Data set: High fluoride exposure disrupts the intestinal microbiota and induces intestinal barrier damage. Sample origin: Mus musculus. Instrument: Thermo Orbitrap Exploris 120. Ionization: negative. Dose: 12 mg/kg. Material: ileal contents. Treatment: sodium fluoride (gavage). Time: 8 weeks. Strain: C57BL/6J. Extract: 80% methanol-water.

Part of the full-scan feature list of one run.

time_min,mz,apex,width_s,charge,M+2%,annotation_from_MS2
3.70,501.1028,3.5e6,2,1,-,C24H21O12-
3.71,349.1493,7.5e6,2,1,3,C15H25O9-
3.72,641.2905,2.1e7,2,2,-,
3.73,664.2933,3.8e6,2,2,-,
3.73,477.1025,6.8e7,2,1,5,
3.73,575.2696,1.6e7,2,2,-,
3.73,202.1080,4.3e6,2,1,-,C9H16NO4-
3.73,467.0740,4.1e6,2,1,30,
3.74,187.0066,4.1e6,4,1,6,
3.75,445.0764,3.5e7,2,1,-,
3.75,560.2647,5.3e6,2,2,-,
3.76,447.0928,9.3e6,2,1,5,
3.77,217.1076,6.2e6,2,1,-,C10H17O5-
3.78,385.1856,2.0e7,2,1,-,C19H29O8-
3.78,387.2017,6.5e6,2,1,4,C19H31O8-
3.78,251.0589,3.4e6,3,1,-,C9H15O6S-
3.78,305.1057,3.2e6,5,1,5,C13H21O6S-
3.80,500.2673,1.7e8,3,1,5,
3.80,676.3358,1.1e7,4,1,-,
3.80,383.1700,4.6e6,2,1,-,C19H27O8-
3.80,220.0610,3.8e6,2,1,-,
3.80,91.0035,5.2e6,116,-,-,
3.81,677.3018,2.4e7,2,2,-,
3.81,560.2646,8.1e6,2,2,-,
3.81,700.3040,3.9e6,2,2,-,
3.82,514.2832,6.6e7,3,1,5,C26H44NO7S-
3.82,692.3052,4.2e6,2,2,-,
3.82,669.3039,3.4e6,2,2,-,
3.83,485.1654,4.7e6,3,1,7,C22H29O12-
3.83,236.0923,3.8e6,2,1,-,N-lactoyl-phenylalanine; C12H15NO4 [M-H]-
3.84,380.1737,3.3e6,4,1,-,
3.85,512.2675,4.9e7,3,1,-,
3.85,447.0922,4.0e6,2,1,-,
3.85,349.0012,3.4e6,9,-,-,C15H9O8S-
3.85,417.1178,4.7e7,2,1,4,C21H21O9-
3.86,333.0065,1.1e8,4,1,4,C15H9O7S-
3.86,91.0035,5.0e6,10,1,-,
3.86,253.0500,4.0e6,5,1,-,
3.86,674.3201,3.7e6,4,1,-,
3.86,530.2777,2.2e8,4,1,6,
3.86,662.2956,4.3e6,3,2,-,
3.87,851.1113,5.1e6,3,1,20,
3.87,335.0225,4.6e6,5,1,5,
3.87,311.0553,3.6e6,2,1,-,C17H11O6-
3.88,269.0448,1.0e8,3,1,2,
3.88,473.1078,2.0e7,3,1,6,
3.88,517.0977,7.0e6,2,1,-,
3.88,519.1135,6.9e6,3,1,-,
3.88,363.0168,2.6e7,4,1,4,C16H11O8S-
3.88,296.6161,9.0e6,7,2,-,
3.88,832.3243,3.2e6,2,2,-,
3.89,596.2749,1.7e7,2,2,-,
3.90,660.3408,8.7e6,3,1,10,
3.91,498.2519,1.5e7,3,1,-,
3.91,295.1022,1.2e7,4,-,-,
3.91,385.1858,3.9e6,2,1,-,C19H29O8-
3.92,297.0972,1.8e7,2,1,2,
3.92,581.2696,7.1e6,2,2,-,
3.92,343.2115,4.9e6,2,1,-,C18H31O6-
3.93,294.6005,4.1e7,5,-,-,
3.93,243.1231,6.2e6,2,1,-,4-Oxododecanedioic acid; C12H20O5 [M-H]-
3.93,427.0661,3.3e6,1,1,-,C21H15O10-
3.94,528.2626,1.7e7,9,1,-,
3.95,514.2431,2.5e7,5,-,-,
3.95,590.2092,3.5e6,6,-,-,
3.96,514.3760,3.5e6,3,-,-,
3.97,514.5849,7.2e6,2,-,-,
3.97,187.0971,5.6e6,2,-,-,C9H15O4-
3.98,513.9799,5.7e6,2,-,-,
3.98,510.2519,1.4e8,3,1,-,
3.99,515.2455,1.0e7,7,-,-,
4.00,128.5687,4.1e6,6,-,-,
4.00,514.2821,6.1e9,7,1,6,
4.00,517.2819,7.5e7,7,1,4,
4.00,515.2206,5.2e6,6,-,-,
4.00,128.5720,1.3e7,7,-,-,
4.00,484.2729,4.6e6,5,-,-,
4.00,128.8227,3.7e6,2,-,-,
4.01,676.3354,6.5e7,3,1,12,C31H44F2N9O6-
4.02,514.5966,4.5e6,2,-,-,
4.02,321.0428,5.8e7,6,1,5,C15H13O6S-
4.02,836.3325,9.2e6,3,1,-,
4.02,948.4038,3.7e6,2,1,-,
4.03,513.9804,6.2e6,3,-,-,
4.04,483.2349,1.1e7,6,1,-,C21H40O10P-
4.04,547.2927,4.0e6,3,-,-,
4.04,866.3437,4.9e6,3,-,-,
4.05,864.2879,4.3e6,4,-,-,
4.07,337.0378,2.3e7,5,1,-,
4.07,269.0452,3.6e6,5,-,-,
4.07,351.0531,4.7e7,6,-,-,C16H15O7S-
4.07,349.0011,7.3e7,6,1,5,C15H9O8S-
4.08,512.2669,3.0e9,4,1,-,
4.08,128.0682,6.1e6,4,-,-,
4.09,862.2774,5.4e6,3,-,-,
4.09,352.0566,9.0e6,6,-,-,
4.11,296.6064,3.2e6,5,-,-,
4.11,612.1930,5.9e6,4,1,-,
4.12,501.2865,4.3e6,3,-,-,
4.12,287.6109,3.4e6,6,2,-,
4.14,207.9936,9.7e6,8,-,-,
4.16,253.0500,1.3e7,2,1,-,
4.17,544.2564,5.8e6,3,1,-,C26H42NO9S-
4.18,295.6083,5.5e7,8,2,-,
4.18,297.6150,4.3e7,3,2,-,
4.18,639.2978,4.2e6,3,1,-,
4.18,296.6160,5.1e8,4,2,-,
4.18,663.3736,4.1e6,2,1,-,C36H55O11-
4.19,464.3004,7.5e6,1,1,-,
4.19,556.2937,4.9e6,4,1,-,
4.19,529.2678,3.6e6,2,2,-,
4.19,594.2399,4.6e7,5,1,10,
4.19,547.2931,4.9e6,3,1,-,
4.19,592.2246,4.9e6,12,-,-,
4.20,496.2727,6.3e7,3,-,-,
4.20,494.2565,1.7e7,2,-,-,
4.20,498.2880,4.7e8,4,1,4,
4.20,528.2629,6.0e6,2,-,-,
4.20,501.2886,5.6e6,4,-,-,
4.20,492.2411,4.0e6,3,-,-,
4.20,570.3090,3.4e6,4,-,-,
4.21,409.1885,1.5e7,4,-,-,C18H33O8S-
4.23,515.3365,1.2e7,8,-,-,
4.23,514.5750,4.9e6,6,-,-,
4.23,128.8227,3.9e6,3,-,-,
4.24,514.2821,6.2e9,7,1,6,
4.24,515.2453,1.0e7,7,-,-,
4.24,128.5686,4.2e6,6,-,-,
4.25,128.5720,1.4e7,7,-,-,
4.25,517.2820,8.4e7,7,1,4,
4.27,407.1734,7.6e6,9,-,-,C18H31O8S-
4.28,500.2855,7.7e6,2,-,-,
4.28,554.2619,4.4e6,6,-,-,
4.28,514.3898,3.8e6,2,-,-,
4.30,389.1623,3.4e6,6,-,-,
4.31,614.2078,2.4e7,4,1,13,
4.31,495.2589,4.9e6,6,-,-,
4.31,598.2125,3.5e6,2,-,-,
4.32,977.5753,4.4e6,2,1,-,
4.33,462.2850,6.0e6,2,-,-,
4.34,996.4967,5.6e6,2,1,22,
4.34,481.2068,2.3e7,3,1,5,C24H33O10-
4.34,596.2382,3.3e6,11,1,-,
4.35,537.7226,6.7e6,2,2,-,
4.36,393.1941,6.1e6,4,1,-,C18H33O7S-
4.37,496.2726,5.5e7,7,1,-,
4.37,703.3256,3.4e6,5,1,-,
4.37,345.2270,1.0e7,2,1,-,C18H33O6-
4.37,403.2691,7.0e6,3,1,-,C21H39O7-
4.37,327.2168,4.8e6,4,1,-,
4.38,510.2520,1.1e7,4,1,-,
4.39,500.2907,8.1e6,4,-,-,
4.39,554.3147,6.0e6,5,1,-,
4.43,543.2618,5.2e6,4,1,-,
4.43,331.2481,3.6e7,2,1,3,C18H35O5-
4.43,462.7437,5.6e6,2,2,-,
4.43,197.8074,4.6e6,11,-,-,
4.43,195.8104,3.6e6,12,-,-,
4.44,269.0448,2.4e7,2,1,2,
4.44,487.2359,7.6e6,5,1,-,
4.44,529.2823,8.8e6,5,-,-,
4.44,528.2987,7.5e6,5,1,-,
4.46,391.1782,2.1e7,8,1,-,C18H31O7S-
4.46,663.3734,1.9e7,2,1,10,C36H55O11-
4.46,628.8067,3.4e6,2,2,-,
4.48,545.2784,7.9e6,4,1,-,
4.49,329.2325,6.7e7,3,1,2,
4.49,461.7362,6.1e6,3,2,-,
4.49,365.2090,3.5e6,3,1,27,
4.51,531.2987,9.4e6,7,1,-,
4.52,100.9333,5.4e6,13,-,-,
4.52,464.3006,5.6e7,2,1,6,
4.52,529.2702,4.1e6,2,2,-,
4.54,453.2847,6.0e6,2,1,5,
4.55,116.9282,1.2e7,11,-,-,
4.56,957.5041,6.0e6,3,1,15,
4.56,501.3210,5.4e6,2,1,6,
4.58,287.2220,1.6e7,2,1,-,
4.59,116.9282,1.5e7,2,-,-,
4.59,498.2875,6.5e8,10,1,5,
4.59,598.2133,1.0e7,12,-,-,
4.59,501.2878,8.6e6,10,1,4,
4.60,768.8769,4.1e6,4,1,-,
4.60,977.4858,4.8e6,3,1,45,
4.61,987.5142,6.1e7,3,1,19,
4.61,941.5089,2.1e7,3,1,18,
4.61,767.8741,8.5e6,3,2,-,
4.61,599.2156,3.9e6,12,-,-,
4.62,375.1834,2.1e7,7,1,-,
4.62,373.1316,3.6e6,5,1,-,
4.65,497.2387,7.3e6,2,1,-,
4.65,661.3577,2.4e7,3,1,11,C36H53O11-
4.65,703.3258,5.3e6,4,1,-,
4.66,451.2690,1.4e7,2,1,-,C25H39O7-
4.67,405.2634,1.1e7,2,1,-,
4.67,453.2847,2.4e7,2,1,5,
4.68,554.3148,8.4e6,5,1,-,
4.68,327.2168,3.4e6,4,-,-,C18H31O5-
4.68,116.9282,1.8e7,6,-,-,
4.68,100.9333,9.0e6,3,-,-,
4.69,752.8689,4.7e6,3,2,-,
4.69,947.4754,3.4e6,3,1,48,
4.70,957.5041,3.2e7,3,1,17,
4.70,911.4986,1.9e7,3,1,17,
4.70,100.9333,1.0e7,2,-,-,
4.71,144.9230,7.5e6,13,-,-,
4.71,91.0035,5.3e6,25,-,-,
4.72,795.4517,2.0e7,3,1,14,C42H67O14-
4.72,840.5759,5.5e6,2,1,18,
4.72,387.2852,3.0e7,2,1,3,
4.73,531.2985,1.1e7,9,1,-,
4.75,289.1205,4.6e6,25,-,-,
4.75,329.2326,6.2e6,3,1,3,
4.75,100.9333,1.0e7,2,-,-,
4.76,313.2376,1.7e7,3,1,2,
4.76,288.6188,1.4e7,26,-,-,
4.76,221.0813,1.1e7,3,1,-,
4.77,413.1805,5.4e6,3,1,-,C20H29O9-
4.77,595.2748,4.1e6,2,1,6,
4.78,765.4415,1.0e7,3,1,13,
4.79,463.3053,3.8e6,2,1,-,C27H43O6-
4.79,509.3107,3.2e6,3,1,-,C28H45O8-
4.79,556.3306,5.4e6,7,1,8,
4.80,144.9231,8.9e6,11,-,-,
4.80,985.4993,9.6e6,2,1,24,
4.80,525.2518,8.6e6,6,1,5,
4.80,939.4937,3.9e6,2,1,23,
4.82,100.9334,1.1e7,3,-,-,
4.84,501.3209,2.0e7,3,1,6,
4.84,631.3476,3.4e6,3,1,12,C35H51O10-
4.85,371.2064,5.0e7,2,1,3,C19H31O7-
4.85,471.1318,5.4e6,3,1,10,
4.86,687.3308,4.2e6,6,1,13,
4.90,315.2533,3.3e6,3,1,-,
4.90,815.5660,4.3e6,2,1,16,C48H79O10-
4.90,443.2560,3.8e6,2,1,30,
4.91,453.2845,6.7e7,2,1,5,
4.91,407.2791,2.9e7,2,1,4,
4.91,100.9334,1.2e7,7,-,-,
4.91,525.2149,3.3e6,3,1,8,
4.91,955.4888,3.5e6,2,1,22,
4.92,465.3214,5.1e6,3,1,7,
4.97,144.9231,9.3e6,3,-,-,
4.97,549.2696,5.4e6,3,1,6,C29H41O10-
4.97,525.2698,5.4e6,2,1,-,
4.97,524.2984,3.6e6,40,-,-,LPS 18:0; C24H48NO9P [M-H]-
4.97,216.8533,4.9e6,95,-,-,
4.99,527.2675,9.0e6,8,1,3,
5.02,631.3477,3.5e6,4,1,14,C35H51O10-
5.05,499.3061,1.1e7,3,1,6,
5.06,144.9231,9.8e6,5,-,-,
5.06,529.2833,6.9e6,8,1,4,
5.08,117.9284,3.2e6,6,-,-,
5.08,629.3319,3.5e6,3,1,-,
5.09,435.3329,3.2e7,2,1,4,C24H43N4O3-
5.09,313.2375,1.2e8,3,1,2,C18H33O4-
5.09,116.9282,3.2e7,30,-,-,
5.09,144.9231,1.2e7,3,-,-,
5.09,134.8943,7.7e6,46,-,-,
5.09,413.1626,5.0e6,3,1,5,
5.09,349.2140,4.3e6,3,1,30,
5.10,483.3329,3.4e6,2,1,-,C28H43N4O3-
5.11,459.3330,9.1e6,2,1,4,
5.11,311.2221,6.6e6,4,1,-,C18H31O4-
5.13,385.2219,7.8e7,3,1,4,C20H33O7-
5.13,485.1474,9.0e6,2,1,10,
5.16,463.3055,9.2e6,3,1,-,C27H43O6-
5.18,144.9231,1.2e7,4,-,-,
5.18,134.8943,6.2e6,2,-,-,
5.18,460.3059,3.9e6,2,1,-,C27H42NO5-
5.20,144.9231,1.2e7,2,-,-,
5.22,134.8943,6.8e6,2,-,-,
5.23,144.9231,1.3e7,1,-,-,
5.23,381.1728,3.4e6,16,1,-,
5.25,313.2377,1.1e7,4,1,2,
5.27,437.3487,1.0e7,2,1,4,
5.30,639.4102,3.3e6,2,1,8,C35H59O10-
5.31,553.3009,5.0e6,2,1,7,C29H45O10-
5.33,134.8944,6.2e6,7,-,-,
5.33,144.9231,1.3e7,4,-,-,
5.33,115.9205,3.3e6,3,-,-,
5.34,311.2221,2.3e7,2,1,3,C18H31O4-
5.37,398.2650,8.0e6,3,1,3,C20H36N3O5-
5.39,144.9231,1.3e7,3,-,-,
5.40,487.3267,5.5e6,2,1,6,C26H47O8-
5.42,144.9231,1.4e7,3,-,-,
5.46,476.2774,4.6e6,2,1,4,LPE 18:2; C23H44NO7P [M-H]-
5.46,115.9205,3.3e6,6,-,-,
5.47,311.2221,3.8e6,3,1,-,C18H31O4-
5.47,609.3634,3.8e6,3,1,-,C33H53O10-
5.48,115.9204,3.2e6,1,-,-,
5.49,564.3298,6.1e6,3,1,7,LPC 18:2; C26H50NO7P [M+HCOO]-
5.50,144.9231,1.5e7,4,-,-,
5.50,115.9204,3.3e6,1,-,-,
5.50,577.3735,1.2e7,3,1,8,C33H53O8-
5.51,293.2116,4.7e6,4,1,-,C18H29O3-
5.52,144.9231,1.6e7,2,-,-,
5.52,134.8944,5.8e6,11,-,-,
5.52,309.2064,5.4e6,4,1,2,C18H29O4-
5.58,540.3302,4.4e6,3,1,6,
5.58,115.9205,3.6e6,5,-,-,
5.58,144.9231,1.7e7,3,-,-,
5.60,311.2221,1.9e7,2,1,2,C18H31O4-
5.61,134.8944,5.8e6,2,-,-,
5.61,269.1542,5.3e6,3,1,-,C18H21O2-
5.62,144.9231,1.8e7,2,-,-,
5.62,115.9205,4.0e6,2,-,-,
5.65,452.2773,8.1e6,3,1,4,LPE 16:0; C21H44NO7P [M-H]-
5.66,575.3579,8.8e6,2,1,-,
5.67,581.3322,4.2e6,3,1,8,C31H49O10-
5.67,540.3296,2.5e7,3,1,5,
5.69,295.2271,4.2e7,2,1,2,C18H31O3-
5.69,134.8944,6.9e6,5,-,-,
5.69,488.2467,7.6e6,2,1,4,C27H38NO5S-
5.70,144.9231,2.1e7,5,-,-,
5.71,631.3476,3.9e6,3,1,9,C35H51O10-
5.73,343.2268,5.1e6,4,1,3,
5.74,319.2271,5.3e6,3,1,3,
5.77,407.2905,5.9e6,2,1,3,C23H40N2O4 [M-H]-
5.78,444.3109,7.8e6,2,1,5,C27H42NO4-
5.78,101.9335,4.0e6,3,-,-,
5.79,297.2427,9.5e7,3,1,2,
5.79,116.9283,3.3e7,73,-,-,
5.79,144.9231,3.0e7,11,-,-,
5.79,134.8943,1.3e7,5,-,-,
5.79,397.1677,1.0e7,2,1,5,
5.79,101.9335,4.9e6,3,-,-,
5.79,416.1417,3.2e6,3,1,35,
5.80,393.2748,9.6e6,2,1,4,C22H37N2O4-
5.81,566.3453,4.0e6,3,-,-,LPC 18:1; C26H52NO7P [M+HCOO]-
5.88,101.9335,4.5e6,3,-,-,
5.88,337.2377,4.2e6,2,1,3,C20H33O4-
5.89,284.2225,4.2e6,2,1,-,C16H31NO3 [M-H]-
5.90,465.2847,6.1e6,2,1,7,
5.92,577.3736,3.3e6,3,1,-,C33H53O8-
5.95,134.8943,7.5e6,4,-,-,
5.95,144.9231,2.7e7,3,-,-,
5.95,579.3893,3.3e6,3,1,7,C33H55O8-
5.96,366.2640,1.2e7,2,1,4,
5.96,390.2639,4.3e6,2,1,3,
5.99,199.8046,9.1e6,29,-,-,
5.99,144.9231,4.0e7,2,-,-,
5.99,577.3736,6.1e6,3,1,-,
6.00,283.1697,7.1e6,2,1,2,C19H23O2-
6.01,144.9231,4.1e7,2,-,-,
6.01,136.8914,8.1e6,3,-,-,
6.01,490.2953,4.4e6,2,1,7,C31H40NO4-
6.01,100.9334,6.1e7,30,-,-,
6.02,457.2252,3.9e6,4,1,8,
6.02,117.9284,3.6e6,22,-,-,
6.02,134.8943,2.8e7,4,-,-,
6.04,311.2008,2.3e7,2,1,3,C21H27O2-
6.05,197.8075,1.9e7,29,-,-,
6.05,593.3683,6.6e6,2,1,10,C33H53O9-
6.05,466.2941,8.2e6,2,1,6,
6.06,347.1705,4.6e6,2,1,8,
6.06,404.2796,3.4e6,2,1,4,
6.07,442.2952,3.0e7,2,1,5,C27H40NO4-
6.07,195.8105,1.5e7,28,1,-,
6.07,542.2204,3.6e6,2,1,9,
6.08,380.2795,5.6e6,2,1,4,C22H38NO4-
6.08,480.3084,4.3e6,3,1,4,
6.10,134.8943,1.3e7,3,-,-,
6.12,360.2533,6.7e6,2,1,3,
6.15,336.2536,1.4e7,2,1,3,
6.17,144.9231,3.7e7,3,-,-,
6.18,144.9230,3.8e7,2,-,-,
6.18,117.9284,3.3e6,14,-,-,
6.19,358.2507,4.6e6,2,1,32,
6.19,368.2796,4.1e6,2,1,3,
6.19,134.8943,1.8e7,6,-,-,
6.20,480.3083,1.8e7,4,1,5,
6.24,144.9230,3.8e7,3,-,-,
6.25,134.8943,1.6e7,2,-,-,
6.27,350.2689,9.1e6,2,1,3,
6.28,568.3608,5.8e6,5,-,-,
6.28,144.9230,4.0e7,4,-,-,
6.30,134.8943,1.6e7,2,-,-,
6.31,448.2846,4.2e6,2,1,6,
6.33,144.9230,4.2e7,2,-,-,
6.34,134.8943,1.9e7,2,-,-,
6.34,424.2845,6.1e6,2,1,4,
6.36,144.9230,5.5e7,3,-,-,
6.36,134.8943,2.3e7,3,-,-,
6.36,401.1414,6.3e6,2,1,4,
6.36,98.9389,4.2e6,2,-,-,
6.38,444.3108,6.4e6,2,1,4,
6.41,325.2165,7.5e6,2,1,3,C22H29O2-
6.42,144.9230,6.1e7,2,-,-,
6.42,134.8943,2.5e7,2,-,-,
6.42,434.2724,4.6e6,2,1,4,C25H40NO3S-
6.43,136.8914,8.1e6,20,-,-,
6.43,144.9230,7.4e7,2,-,-,
6.43,116.9282,3.6e7,4,-,-,
6.43,132.9231,4.7e6,13,-,-,
6.44,377.1413,9.4e6,2,1,4,
6.44,117.9284,4.0e6,7,-,-,
6.46,410.2722,1.0e7,2,1,3,C23H40NO3S-
6.46,510.1975,4.1e6,2,1,11,
6.46,363.2016,5.2e6,2,1,6,
